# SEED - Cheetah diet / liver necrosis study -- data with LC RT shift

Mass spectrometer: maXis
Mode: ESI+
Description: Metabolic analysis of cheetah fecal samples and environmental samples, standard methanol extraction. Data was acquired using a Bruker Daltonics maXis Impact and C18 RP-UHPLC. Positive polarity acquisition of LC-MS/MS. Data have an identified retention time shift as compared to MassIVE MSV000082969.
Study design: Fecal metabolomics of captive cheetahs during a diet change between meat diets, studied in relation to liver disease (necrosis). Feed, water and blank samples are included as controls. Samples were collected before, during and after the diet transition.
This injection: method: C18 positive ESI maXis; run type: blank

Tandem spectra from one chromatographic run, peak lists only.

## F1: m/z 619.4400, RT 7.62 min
mass_to_charge <- c(289.9424, 290.9278, 291.9377, 331.9541, 351.9594, 353.9546, 373.9615, 393.9712, 413.9769, 415.9710, 455.9878, 457.9810, 475.9936, 477.9901, 540.0068, 541.0082, 558.0185, 619.4398)
h <- c(7, 5, 4, 11, 10, 6, 5, 16, 12, 9, 20, 6, 21, 33, 100, 10, 38, 24)

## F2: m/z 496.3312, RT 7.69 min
mass_to_charge <- c(493.3239, 496.3295)
h <- c(5, 100)

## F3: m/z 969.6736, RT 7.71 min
mass_to_charge <- c(969.5669, 969.6719)
h <- c(5, 100)

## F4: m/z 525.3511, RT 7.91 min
mass_to_charge <- c(525.3518)
h <- c(100)

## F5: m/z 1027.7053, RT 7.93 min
mass_to_charge <- c(64.9796, 1027.7136)
h <- c(4, 100)

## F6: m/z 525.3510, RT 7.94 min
mass_to_charge <- c(169.1357, 522.6039, 525.3502)
h <- c(2, 2, 100)

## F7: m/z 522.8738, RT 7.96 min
mass_to_charge <- c(522.5984)
h <- c(100)

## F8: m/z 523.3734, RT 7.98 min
mass_to_charge <- c(281.1660, 389.2549)
h <- c(44, 100)

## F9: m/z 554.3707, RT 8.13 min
mass_to_charge <- c(355.0705, 554.3721)
h <- c(4, 100)

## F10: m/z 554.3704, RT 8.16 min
mass_to_charge <- c(447.2898, 554.3726)
h <- c(1, 100)

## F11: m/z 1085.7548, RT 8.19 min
mass_to_charge <- c(1085.6353, 1085.7578)
h <- c(4, 100)

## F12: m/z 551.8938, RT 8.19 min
mass_to_charge <- c(447.2912)
h <- c(100)
